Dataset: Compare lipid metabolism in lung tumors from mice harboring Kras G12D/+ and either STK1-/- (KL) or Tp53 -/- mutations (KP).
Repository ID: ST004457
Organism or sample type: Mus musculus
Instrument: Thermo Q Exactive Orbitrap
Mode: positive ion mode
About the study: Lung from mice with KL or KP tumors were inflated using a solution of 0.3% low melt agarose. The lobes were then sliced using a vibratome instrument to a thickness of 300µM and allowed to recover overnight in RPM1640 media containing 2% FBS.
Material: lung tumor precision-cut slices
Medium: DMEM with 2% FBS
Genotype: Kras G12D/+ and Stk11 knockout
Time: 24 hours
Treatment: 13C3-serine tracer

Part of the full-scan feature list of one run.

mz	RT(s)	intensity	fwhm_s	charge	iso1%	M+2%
849.694	986	7.3e6	16	1	59	18
584.561	986	2.3e7	8	1	39	8
951.811	988	2.4e7	21	1	62	29
806.723	989	7.6e6	17	1	61	19
901.795	989	1.1e8	23	1	57	20
948.801	989	2.1e7	21	1	70	32
906.751	990	7.0e6	24	-	-	-
768.707	993	1.1e8	12	1	50	14
900.792	993	2.3e7	24	-	-	-
898.786	994	9.0e7	24	1	62	-
907.842	994	1.7e7	36	1	59	23
973.804	994	1.5e7	18	-	-	-
972.801	997	2.2e7	16	-	-	-
975.810	997	1.1e7	17	1	58	-
974.807	998	5.7e6	17	-	-	-
910.821	999	1.0e7	28	1	65	-
971.779	999	7.3e6	24	-	-	-
974.728	1000	5.8e6	25	-	-	-
809.490	1000	7.9e6	7	1	35	7
968.769	1001	1.1e8	25	1	69	25
973.724	1003	8.4e6	25	-	-	-
954.790	1004	6.8e6	21	1	77	28
880.718	1005	1.5e7	12	1	62	-
906.846	1005	6.7e6	36	-	-	-
863.691	1005	5.9e6	12	-	-	-
522.524	1007	7.1e6	9	1	36	8
505.498	1008	1.0e7	8	1	38	7
1018.785	1010	6.5e6	14	-	-	-
894.754	1012	9.8e7	27	1	61	21
899.709	1012	6.5e6	25	1	64	-
880.774	1012	5.7e6	21	1	66	-
929.817	1016	6.3e6	46	1	40	-
923.709	1018	8.5e6	14	1	63	-
918.754	1019	1.1e8	14	1	66	22
874.785	1019	9.9e7	21	1	62	23
877.795	1020	8.2e7	22	1	58	18
906.754	1023	6.0e6	31	1	63	-
832.738	1024	6.3e6	28	1	58	-
734.569	1026	1.4e7	2	1	45	10
732.553	1026	6.4e6	2	1	42	-
794.723	1027	1.7e8	26	1	54	16
904.775	1027	1.0e7	24	1	65	-
718.649	1027	7.9e6	17	-	-	-
799.678	1027	7.3e6	28	1	56	15
688.602	1027	7.2e6	13	1	50	16
818.722	1031	6.7e6	19	-	-	-
873.693	1033	1.6e7	14	-	-	-
868.739	1033	2.6e8	14	1	61	-
870.751	1035	1.3e8	25	1	42	13
874.697	1035	9.1e6	16	-	-	-
949.724	1035	1.4e7	18	-	-	-
944.769	1036	2.2e8	18	1	66	24
977.826	1036	6.4e6	24	-	-	-
950.728	1038	9.6e6	18	-	-	-
894.754	1039	1.3e8	15	1	64	20
927.811	1041	2.4e7	47	-	-	-
924.801	1041	2.2e7	31	1	66	-
899.709	1041	7.8e6	16	1	69	-
928.814	1043	1.4e7	46	-	-	-
926.808	1044	5.8e6	29	-	-	-
994.785	1047	1.4e7	28	1	74	27
931.851	1048	7.5e6	27	-	-	-
948.801	1049	3.5e7	16	1	67	-
951.810	1049	1.2e7	17	-	-	-
930.848	1051	1.1e7	26	-	-	-
933.858	1051	9.2e6	25	-	-	-
950.807	1051	9.0e6	16	-	-	-
862.822	1056	6.1e6	22	-	-	-
925.725	1056	1.1e7	16	1	66	-
920.770	1057	1.5e8	13	1	66	22
734.569	1058	7.2e6	2	1	40	11
844.739	1060	5.0e7	11	1	60	20
968.770	1060	4.4e7	11	1	69	-
820.739	1060	2.9e7	13	1	60	17
900.801	1060	1.2e7	15	1	65	22
930.790	1060	8.9e6	14	1	67	-
882.754	1060	5.6e6	15	1	63	-
970.777	1062	1.2e7	11	-	-	-
734.570	1073	7.5e6	5	1	43	10
